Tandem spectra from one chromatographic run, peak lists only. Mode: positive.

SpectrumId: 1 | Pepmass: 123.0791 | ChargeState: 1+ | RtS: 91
No.	Ion m/z	relative abundance
1	55.9354	15
2	72.9378	92
3	90.9482	100
4	96.0560	4
5	99.9484	8
6	108.9585	72
7	113.9640	18
8	117.9588	8

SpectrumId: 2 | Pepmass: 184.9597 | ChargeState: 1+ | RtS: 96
No.	Ion m/z	relative abundance
1	84.9603	14
2	102.9703	4
3	117.9798	6
4	120.9805	4
5	136.9961	45
6	146.9804	4
7	155.0067	60
8	162.9930	4
9	164.9910	100
10	174.9754	4

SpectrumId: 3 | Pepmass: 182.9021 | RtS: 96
No.	Ion m/z	relative abundance
1	105.0035	6
2	134.9986	47
3	144.9826	4
4	153.0092	56
5	154.9070	12
6	162.9934	100
7	172.9775	6
8	181.0038	4
9	182.9020	32

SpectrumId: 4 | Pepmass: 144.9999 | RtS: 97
No.	Ion m/z	relative abundance
1	60.0817	8
2	69.0706	6
3	84.0816	7
4	84.9603	18
5	85.9637	5
6	86.0970	100
7	102.9705	7
8	120.9809	13
9	121.9663	8
10	122.0190	4

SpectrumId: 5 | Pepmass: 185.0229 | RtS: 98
No.	Ion m/z	relative abundance
1	56.9656	6
2	84.0815	8
3	84.9603	28
4	102.9707	9
5	120.9810	11
6	136.9962	46
7	146.9810	4
8	155.0067	64
9	164.9910	100
10	174.9762	5

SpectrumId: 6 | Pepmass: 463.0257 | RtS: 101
No.	Ion m/z	relative abundance
1	122.9245	12
2	191.0763	100
3	259.0634	3
4	327.0500	11

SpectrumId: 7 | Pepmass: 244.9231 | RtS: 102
No.	Ion m/z	relative abundance
1	70.0658	4
2	84.0814	4
3	85.0848	4
4	90.9773	4
5	108.9490	34
6	149.8402	4
7	177.0259	4
8	177.0608	100
9	186.9119	11
10	204.9223	7

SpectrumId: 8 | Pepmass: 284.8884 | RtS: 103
No.	Ion m/z	relative abundance
1	80.9485	26
2	90.9772	9
3	110.0715	14
4	120.0034	8
5	156.0766	4
6	164.9304	100
7	216.9224	5
8	266.8745	9
9	284.8885	3

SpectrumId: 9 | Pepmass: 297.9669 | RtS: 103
No.	Ion m/z	relative abundance
1	63.0899	4
2	75.0378	5
3	112.8920	5
4	164.9299	100
5	178.0079	11
6	199.9899	14
7	200.0403	7
8	229.9802	14
9	297.9662	9

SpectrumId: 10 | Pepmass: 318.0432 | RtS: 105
No.	Ion m/z	relative abundance
1	87.9776	11
2	141.9265	5
3	159.0508	8
4	177.0612	39
5	191.0763	10
6	198.0857	12
7	199.9907	19
8	203.0406	9
9	220.0663	100
10	247.0272	5

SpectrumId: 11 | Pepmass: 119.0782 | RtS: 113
No.	Ion m/z	relative abundance
1	55.0551	12
2	56.0504	14
3	56.0585	34
4	57.0537	21
5	60.0534	5
6	73.0849	4
7	84.0531	18
8	101.0602	8
9	101.0793	36
10	102.0633	100

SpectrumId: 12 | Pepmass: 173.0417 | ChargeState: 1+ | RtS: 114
No.	Ion m/z	relative abundance
1	55.0550	2
2	70.0659	62
3	72.0815	13
4	84.0813	5
5	98.9844	2
6	129.1023	3
7	130.0863	3
8	147.1125	3
9	149.9399	2
10	173.0418	100

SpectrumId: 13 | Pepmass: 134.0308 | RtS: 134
No.	Ion m/z	relative abundance
1	58.9959	5
2	61.0115	43
3	62.0109	10
4	62.0148	30
5	74.0244	9
6	85.0289	6
7	86.0322	14
8	87.0268	28
9	88.0303	100
10	106.0408	6

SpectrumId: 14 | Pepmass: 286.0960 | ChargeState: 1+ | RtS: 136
No.	Ion m/z	relative abundance
1	56.0504	12
2	61.0115	5
3	70.0659	7
4	72.0815	4
5	102.0554	7
6	104.0532	29
7	133.0317	29
8	137.0456	100
9	138.0499	13
10	150.0581	49

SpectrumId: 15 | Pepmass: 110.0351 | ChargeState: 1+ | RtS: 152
No.	Ion m/z	relative abundance
1	67.9358	8
2	68.9358	12
3	68.9434	8
4	82.0407	6
5	83.0246	5
6	87.0045	100
7	96.0096	39
8	100.0244	26
9	105.0036	75
10	110.0351	49

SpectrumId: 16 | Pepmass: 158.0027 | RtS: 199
No.	Ion m/z	relative abundance
1	84.0812	3
2	97.0081	33
3	106.9924	19
4	125.0026	100

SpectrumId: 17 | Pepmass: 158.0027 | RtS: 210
No.	Ion m/z	relative abundance
1	86.9526	4
2	97.0080	29
3	102.1421	4
4	106.9922	15
5	124.9070	3
6	125.0025	100
7	149.9777	4
8	149.9919	3

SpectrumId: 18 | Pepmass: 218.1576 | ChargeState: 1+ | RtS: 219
No.	Ion m/z	relative abundance
1	55.0551	12
2	72.0815	100
3	73.0091	3
4	73.0848	59
5	95.8588	3
6	118.0857	4
7	170.2055	5
8	218.1581	11

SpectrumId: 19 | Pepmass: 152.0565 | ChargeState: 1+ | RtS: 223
No.	Ion m/z	relative abundance
1	56.0544	3
2	67.0450	4
3	78.0063	4
4	107.9601	13
5	152.0567	100

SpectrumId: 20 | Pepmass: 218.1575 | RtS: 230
No.	Ion m/z	relative abundance
1	55.0550	8
2	56.0585	5
3	72.0815	100
4	73.0848	60
5	92.0124	7
6	96.9669	5
7	218.1574	10

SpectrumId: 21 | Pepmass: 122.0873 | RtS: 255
No.	Ion m/z	relative abundance
1	92.0133	3
2	94.0736	2
3	105.0612	11
4	116.9665	13
5	122.0876	100

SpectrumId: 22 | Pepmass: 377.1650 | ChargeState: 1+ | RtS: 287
No.	Ion m/z	relative abundance
1	84.9097	6
2	119.0191	28
3	132.1024	8
4	137.0293	24
5	143.1177	8
6	189.1204	7
7	201.0603	63
8	219.0711	100
9	277.1133	14
10	311.2032	8

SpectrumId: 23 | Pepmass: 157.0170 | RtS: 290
No.	Ion m/z	relative abundance
1	53.9399	5
2	56.9657	100
3	70.0656	4
4	74.9761	4
5	86.0971	11
6	97.0651	4
7	111.0806	4
8	139.0752	4
9	144.9660	4
10	157.0170	4

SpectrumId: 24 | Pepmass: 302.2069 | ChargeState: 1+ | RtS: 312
No.	Ion m/z	relative abundance
1	72.0815	54
2	86.0970	100
3	107.0592	6
4	155.8387	6
5	170.1979	8
6	170.2106	6
7	185.1639	44
8	193.8613	6
9	209.8345	8
10	213.1593	17

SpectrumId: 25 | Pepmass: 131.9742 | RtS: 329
No.	Ion m/z	relative abundance
1	62.9300	5
2	69.0705	3
3	86.0970	100
4	90.9037	23
5	90.9485	3
6	108.9144	4
7	108.9588	3
8	121.9666	6
9	126.9241	6

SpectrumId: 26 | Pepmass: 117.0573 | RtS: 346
No.	Ion m/z	relative abundance
1	71.0691	26
2	72.0448	7
3	97.0079	13
4	100.1125	15
5	117.0574	100

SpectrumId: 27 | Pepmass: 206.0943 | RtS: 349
No.	Ion m/z	relative abundance
1	118.0654	3
2	119.0686	6
3	133.0842	4
4	145.0840	10
5	146.0598	14
6	147.0633	48
7	160.0950	7
8	171.0632	4
9	188.0703	3
10	189.0736	100

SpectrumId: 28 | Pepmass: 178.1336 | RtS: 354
No.	Ion m/z	relative abundance
1	72.0299	3
2	72.9903	3
3	88.0221	11
4	145.9035	4
5	170.2065	5
6	172.9520	10
7	178.1337	100

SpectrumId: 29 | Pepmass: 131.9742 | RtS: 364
No.	Ion m/z	relative abundance
1	62.9300	7
2	72.9378	8
3	86.0970	100
4	90.9038	40
5	90.9483	6
6	108.9142	10
7	113.9640	5
8	121.9661	5
9	126.9241	9
10	126.9615	4

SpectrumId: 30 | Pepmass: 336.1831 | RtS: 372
No.	Ion m/z	relative abundance
1	80.9670	6
2	102.0913	11
3	110.9157	7
4	123.0971	7
5	158.1538	29
6	225.0298	6
7	247.0993	100
8	296.0110	6
9	297.6869	7
10	336.1825	54

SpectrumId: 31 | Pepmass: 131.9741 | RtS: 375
No.	Ion m/z	relative abundance
1	62.9298	7
2	72.9379	5
3	86.0970	100
4	90.9037	28
5	90.9481	5
6	108.9137	5
7	121.9660	6
8	122.0193	5
9	125.9611	4
10	126.9243	10

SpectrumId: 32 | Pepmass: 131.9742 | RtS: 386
No.	Ion m/z	relative abundance
1	72.9379	9
2	86.0970	100
3	90.9038	37
4	90.9482	8
5	97.0099	9
6	108.9590	6
7	121.9662	8
8	122.0194	6
9	126.9244	11
10	131.9743	7

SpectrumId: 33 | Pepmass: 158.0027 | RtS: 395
No.	Ion m/z	relative abundance
1	97.0080	29
2	106.9924	18
3	125.0025	100
4	140.1069	3

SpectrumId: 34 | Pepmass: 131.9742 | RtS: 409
No.	Ion m/z	relative abundance
1	86.0971	100
2	90.9038	37
3	90.9483	6
4	97.0097	5
5	99.0037	4
6	108.9138	5
7	108.9586	7
8	121.9661	6
9	122.0188	8
10	126.9246	11

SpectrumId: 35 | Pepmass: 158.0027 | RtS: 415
No.	Ion m/z	relative abundance
1	97.0079	29
2	106.9925	13
3	125.0025	100

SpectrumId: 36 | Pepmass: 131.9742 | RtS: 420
No.	Ion m/z	relative abundance
1	62.9298	10
2	72.9379	5
3	86.0970	100
4	90.9037	45
5	90.9480	5
6	104.0497	5
7	108.9142	7
8	121.9661	7
9	122.0192	7
10	126.9246	8

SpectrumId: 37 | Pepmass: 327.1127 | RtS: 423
No.	Ion m/z	relative abundance
1	57.0708	100
2	70.9976	6
3	109.1013	15
4	111.0249	6
5	127.1113	44
6	139.0403	7
7	164.0928	89
8	165.0959	6

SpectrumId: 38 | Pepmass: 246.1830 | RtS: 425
No.	Ion m/z	relative abundance
1	69.0706	6
2	70.0740	3
3	86.0970	100
4	87.1002	67
5	132.1016	4
6	133.1055	4

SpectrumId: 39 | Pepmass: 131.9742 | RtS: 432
No.	Ion m/z	relative abundance
1	62.9298	11
2	72.9377	6
3	86.0970	100
4	90.9037	43
5	90.9481	8
6	108.9143	8
7	121.9663	12
8	122.0194	9
9	126.9243	12
10	131.9744	5

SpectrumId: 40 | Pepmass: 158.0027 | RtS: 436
No.	Ion m/z	relative abundance
1	78.9980	4
2	97.0080	38
3	106.9922	12
4	125.0025	100

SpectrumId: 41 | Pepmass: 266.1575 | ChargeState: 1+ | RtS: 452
No.	Ion m/z	relative abundance
1	55.0551	7
2	72.0815	100
3	73.0848	41
4	120.0801	9
5	166.0856	9
6	167.0895	13
7	170.2004	7

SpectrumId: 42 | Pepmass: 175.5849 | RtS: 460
No.	Ion m/z	relative abundance
1	54.0547	50
2	67.0636	58
3	89.1087	69
4	97.9586	55
5	98.0965	76
6	133.9645	73
7	138.0221	100
8	139.0679	65
9	153.0840	80

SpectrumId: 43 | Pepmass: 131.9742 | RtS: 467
No.	Ion m/z	relative abundance
1	62.9299	8
2	86.0970	100
3	90.9036	34
4	90.9480	5
5	92.0097	4
6	97.1180	4
7	108.9140	10
8	121.9665	7
9	122.0193	10
10	126.9243	8

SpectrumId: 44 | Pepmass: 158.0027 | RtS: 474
No.	Ion m/z	relative abundance
1	92.0136	4
2	97.0080	35
3	98.1154	3
4	106.9922	19
5	125.0025	100

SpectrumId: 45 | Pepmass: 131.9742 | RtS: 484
No.	Ion m/z	relative abundance
1	69.0706	5
2	72.0815	7
3	72.9379	5
4	86.0970	100
5	90.9038	44
6	99.0040	7
7	108.9139	7
8	121.9660	10
9	122.0195	12
10	126.9246	5

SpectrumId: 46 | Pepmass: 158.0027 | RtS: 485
No.	Ion m/z	relative abundance
1	97.0080	31
2	106.9925	18
3	125.0025	100

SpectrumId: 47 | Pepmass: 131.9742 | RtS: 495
No.	Ion m/z	relative abundance
1	62.9296	4
2	86.0970	100
3	90.9037	43
4	90.9483	4
5	108.9143	9
6	121.9662	15
7	122.0195	10
8	126.9243	10
9	131.9744	6

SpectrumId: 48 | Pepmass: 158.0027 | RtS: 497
No.	Ion m/z	relative abundance
1	97.0080	35
2	106.9922	16
3	125.0025	100

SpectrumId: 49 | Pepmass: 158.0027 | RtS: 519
No.	Ion m/z	relative abundance
1	97.0079	36
2	106.9921	18
3	125.0024	100
4	143.1554	3

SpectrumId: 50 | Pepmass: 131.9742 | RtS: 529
No.	Ion m/z	relative abundance
1	62.9298	11
2	86.0969	100
3	90.9037	48
4	90.9478	7
5	99.0034	4
6	108.9134	6
7	108.9583	6
8	121.9662	12
9	122.0193	12
10	126.9244	11

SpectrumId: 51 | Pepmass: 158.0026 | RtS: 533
No.	Ion m/z	relative abundance
1	97.0080	25
2	106.9921	14
3	125.0024	100

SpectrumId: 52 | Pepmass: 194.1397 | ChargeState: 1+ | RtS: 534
No.	Ion m/z	relative abundance
1	54.9630	2
2	67.8857	2
3	133.9259	3
4	135.0434	12
5	141.9706	3
6	159.0669	2
7	188.9239	9
8	194.1395	100

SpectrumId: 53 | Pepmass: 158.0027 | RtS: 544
No.	Ion m/z	relative abundance
1	97.0079	30
2	106.9920	18
3	125.0024	100

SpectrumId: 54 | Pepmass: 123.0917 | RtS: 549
No.	Ion m/z	relative abundance
1	72.9379	4
2	90.9481	5
3	95.0495	100
4	123.0917	11

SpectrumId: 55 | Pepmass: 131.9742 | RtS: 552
No.	Ion m/z	relative abundance
1	62.9299	6
2	72.0816	6
3	86.0970	100
4	90.9036	39
5	90.9481	5
6	99.0038	6
7	108.9141	5
8	121.9660	7
9	122.0190	6
10	126.9247	10

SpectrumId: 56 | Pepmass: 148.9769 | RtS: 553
No.	Ion m/z	relative abundance
1	65.0395	28
2	121.0286	100
3	121.9660	39
4	131.0320	23

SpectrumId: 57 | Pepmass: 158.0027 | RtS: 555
No.	Ion m/z	relative abundance
1	97.0079	36
2	106.9922	16
3	120.7769	3
4	125.0025	100

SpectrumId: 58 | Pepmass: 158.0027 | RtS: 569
No.	Ion m/z	relative abundance
1	97.0079	34
2	106.9921	16
3	125.0024	100

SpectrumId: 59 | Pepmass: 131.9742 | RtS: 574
No.	Ion m/z	relative abundance
1	62.9298	8
2	86.0969	100
3	90.9037	46
4	90.9483	6
5	108.9140	8
6	113.9636	6
7	121.9661	13
8	122.0193	11
9	126.9241	8
10	131.9741	6

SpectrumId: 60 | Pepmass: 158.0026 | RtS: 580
No.	Ion m/z	relative abundance
1	97.0080	35
2	106.9923	13
3	125.0025	100

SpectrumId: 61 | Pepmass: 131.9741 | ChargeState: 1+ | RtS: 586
No.	Ion m/z	relative abundance
1	62.9298	8
2	72.9379	6
3	86.0970	100
4	90.9037	51
5	90.9480	6
6	108.9141	13
7	113.9640	5
8	121.9664	9
9	122.0193	12
10	126.9239	7

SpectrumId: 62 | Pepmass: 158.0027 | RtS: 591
No.	Ion m/z	relative abundance
1	97.0080	31
2	106.9918	13
3	125.0025	100

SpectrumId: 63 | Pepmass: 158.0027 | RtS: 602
No.	Ion m/z	relative abundance
1	92.0136	4
2	97.0079	27
3	98.0606	5
4	106.9923	16
5	125.0025	100

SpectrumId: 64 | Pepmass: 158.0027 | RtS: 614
No.	Ion m/z	relative abundance
1	97.0079	33
2	106.9920	19
3	125.0025	100
4	134.9965	3

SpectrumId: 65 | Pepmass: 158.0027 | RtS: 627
No.	Ion m/z	relative abundance
1	56.0583	3
2	84.0898	4
3	97.0080	33
4	106.9924	16
5	125.0025	100

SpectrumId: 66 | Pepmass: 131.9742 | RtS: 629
No.	Ion m/z	relative abundance
1	62.9298	8
2	86.0970	100
3	90.9037	64
4	90.9478	6
5	99.0037	7
6	108.9139	9
7	108.9585	5
8	121.9662	15
9	122.0191	14
10	126.9244	11

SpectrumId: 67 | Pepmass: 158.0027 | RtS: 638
No.	Ion m/z	relative abundance
1	78.9977	3
2	97.0081	32
3	106.9922	16
4	125.0026	100

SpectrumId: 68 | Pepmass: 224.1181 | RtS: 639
No.	Ion m/z	relative abundance
1	67.8890	4
2	93.0702	12
3	133.9445	4
4	155.9744	18
5	156.9831	5
6	165.0547	13
7	177.9563	15
8	200.9724	14
9	224.1159	100

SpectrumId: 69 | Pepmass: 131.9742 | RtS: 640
No.	Ion m/z	relative abundance
1	62.9297	16
2	72.9376	5
3	86.0970	100
4	90.9037	60
5	99.0036	9
6	108.9140	12
7	113.9637	10
8	121.9667	13
9	122.0193	14
10	126.9242	12

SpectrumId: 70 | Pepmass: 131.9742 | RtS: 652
No.	Ion m/z	relative abundance
1	62.9298	22
2	72.9377	7
3	86.0970	100
4	90.9037	50
5	99.0035	7
6	108.9139	7
7	113.9635	8
8	121.9660	25
9	122.0193	16
10	126.9241	13

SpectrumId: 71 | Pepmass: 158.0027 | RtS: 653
No.	Ion m/z	relative abundance
1	97.0080	38
2	106.9921	19
3	125.0025	100

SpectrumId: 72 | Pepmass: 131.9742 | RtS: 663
No.	Ion m/z	relative abundance
1	62.9299	26
2	72.9377	5
3	86.0969	100
4	90.9036	56
5	99.0034	8
6	100.0251	7
7	108.9139	10
8	121.9662	25
9	122.0191	23
10	126.9241	12

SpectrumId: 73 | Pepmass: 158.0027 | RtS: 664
No.	Ion m/z	relative abundance
1	97.0079	31
2	99.1078	4
3	106.9924	16
4	125.0025	100

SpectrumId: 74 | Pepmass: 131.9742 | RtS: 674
No.	Ion m/z	relative abundance
1	62.9298	14
2	72.0815	8
3	86.0970	100
4	90.9036	66
5	90.9480	7
6	99.0036	8
7	108.9141	13
8	121.9661	15
9	122.0193	15
10	126.9244	17

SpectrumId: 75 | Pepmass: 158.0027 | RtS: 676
No.	Ion m/z	relative abundance
1	97.0080	31
2	106.9921	11
3	125.0025	100

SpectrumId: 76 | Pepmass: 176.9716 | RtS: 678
No.	Ion m/z	relative abundance
1	89.0391	12
2	117.0336	37
3	134.0365	5
4	135.0443	5
5	145.0282	100
6	149.0597	19
7	163.0385	5
8	170.2047	3

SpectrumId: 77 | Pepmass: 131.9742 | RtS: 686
No.	Ion m/z	relative abundance
1	57.0379	3
2	62.9297	6
3	86.0969	100
4	90.9037	51
5	99.0035	8
6	108.9138	11
7	113.1322	4
8	121.9660	9
9	122.0194	13
10	126.9244	12

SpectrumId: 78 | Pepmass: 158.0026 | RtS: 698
No.	Ion m/z	relative abundance
1	79.0839	3
2	97.0081	34
3	106.9922	16
4	125.0024	100

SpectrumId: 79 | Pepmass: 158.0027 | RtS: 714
No.	Ion m/z	relative abundance
1	97.0080	37
2	106.9924	16
3	125.0025	100

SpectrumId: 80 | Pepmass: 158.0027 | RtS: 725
No.	Ion m/z	relative abundance
1	92.5010	3
2	97.0079	41
3	106.9924	20
4	125.0024	100

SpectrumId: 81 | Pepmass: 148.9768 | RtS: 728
No.	Ion m/z	relative abundance
1	93.0707	16
2	121.0287	100
3	121.9662	27

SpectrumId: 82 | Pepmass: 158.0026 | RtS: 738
No.	Ion m/z	relative abundance
1	71.0865	3
2	87.0923	7
3	97.0079	37
4	106.9923	14
5	125.0025	100

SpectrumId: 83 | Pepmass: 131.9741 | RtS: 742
No.	Ion m/z	relative abundance
1	62.9299	20
2	86.0969	100
3	90.9037	65
4	90.9482	7
5	92.0133	9
6	99.0032	9
7	108.9143	14
8	121.9662	25
9	122.0195	16
10	126.9243	20

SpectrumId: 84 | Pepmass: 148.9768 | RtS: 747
No.	Ion m/z	relative abundance
1	121.0280	100
2	131.0495	33

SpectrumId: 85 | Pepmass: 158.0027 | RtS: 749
No.	Ion m/z	relative abundance
1	97.0079	38
2	106.9709	3
3	106.9922	17
4	125.0025	100

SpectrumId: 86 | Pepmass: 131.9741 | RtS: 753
No.	Ion m/z	relative abundance
1	62.9299	30
2	86.0969	100
3	90.9036	56
4	92.0103	10
5	99.0033	16
6	108.9142	14
7	108.9586	13
8	121.9660	24
9	122.0193	14
10	126.9243	13

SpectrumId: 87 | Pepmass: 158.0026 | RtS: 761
No.	Ion m/z	relative abundance
1	75.6569	3
2	97.0080	38
3	106.9921	16
4	125.0025	100

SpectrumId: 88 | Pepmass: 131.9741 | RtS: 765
No.	Ion m/z	relative abundance
1	62.9298	13
2	72.0815	10
3	72.9379	8
4	86.0970	100
5	90.9036	56
6	99.0034	7
7	108.9137	13
8	121.9661	13
9	122.0194	18
10	126.9248	14

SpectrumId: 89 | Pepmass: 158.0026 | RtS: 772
No.	Ion m/z	relative abundance
1	92.0101	3
2	97.0081	26
3	106.9922	14
4	125.0025	100
5	133.0120	3

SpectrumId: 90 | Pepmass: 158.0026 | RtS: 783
No.	Ion m/z	relative abundance
1	97.0080	39
2	106.9922	14
3	125.0024	100
4	135.9278	3

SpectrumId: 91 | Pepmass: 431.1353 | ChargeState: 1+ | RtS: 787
No.	Ion m/z	relative abundance
1	170.2084	7
2	205.0162	6
3	225.0203	9
4	261.0417	100
5	279.0517	14
6	384.3418	6
7	413.1216	15
8	431.1370	31

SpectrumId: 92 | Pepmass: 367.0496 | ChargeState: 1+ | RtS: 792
No.	Ion m/z	relative abundance
1	91.0547	17
2	164.9995	100
3	166.9786	11
4	170.2102	10
5	176.7886	8
6	238.0424	48
7	250.0158	23
8	300.0432	15

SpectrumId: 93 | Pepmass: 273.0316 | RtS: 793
No.	Ion m/z	relative abundance
1	61.9750	6
2	91.0548	31
3	154.9422	7
4	164.9992	100
5	166.9785	9
6	170.2055	8
7	172.9523	44
8	190.9621	38
9	250.0143	9
10	264.0106	7

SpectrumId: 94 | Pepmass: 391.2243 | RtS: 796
No.	Ion m/z	relative abundance
1	57.0708	12
2	71.0862	12
3	149.0231	100
4	167.0337	11

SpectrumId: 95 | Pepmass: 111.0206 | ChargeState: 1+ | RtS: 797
No.	Ion m/z	relative abundance
1	55.0186	3
2	55.0552	4
3	78.9951	20
4	78.9991	6
5	88.0046	44
6	97.0098	100
7	106.0041	4
8	106.0152	16
9	111.0208	23

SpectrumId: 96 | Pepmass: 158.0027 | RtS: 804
No.	Ion m/z	relative abundance
1	97.0080	32
2	106.9923	16
3	125.0025	100

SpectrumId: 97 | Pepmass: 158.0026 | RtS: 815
No.	Ion m/z	relative abundance
1	97.0080	34
2	106.9921	14
3	125.0025	100

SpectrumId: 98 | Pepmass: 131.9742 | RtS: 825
No.	Ion m/z	relative abundance
1	62.9299	17
2	86.0969	100
3	90.9037	62
4	99.0037	16
5	108.9142	12
6	113.9637	10
7	121.9663	21
8	122.0194	30
9	126.9241	17

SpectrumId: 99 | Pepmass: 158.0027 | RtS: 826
No.	Ion m/z	relative abundance
1	69.0705	5
2	70.0739	6
3	78.9976	3
4	97.0080	28
5	98.1050	4
6	106.9922	16
7	122.1047	3
8	125.0025	100
9	140.1150	6
10	143.0135	4

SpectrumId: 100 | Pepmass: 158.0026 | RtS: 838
No.	Ion m/z	relative abundance
1	97.0080	34
2	106.9925	18
3	125.0026	100

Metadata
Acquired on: Q Exactive
Method: iterative inclusion list acquisition
Material: sewage sludge
Dataset: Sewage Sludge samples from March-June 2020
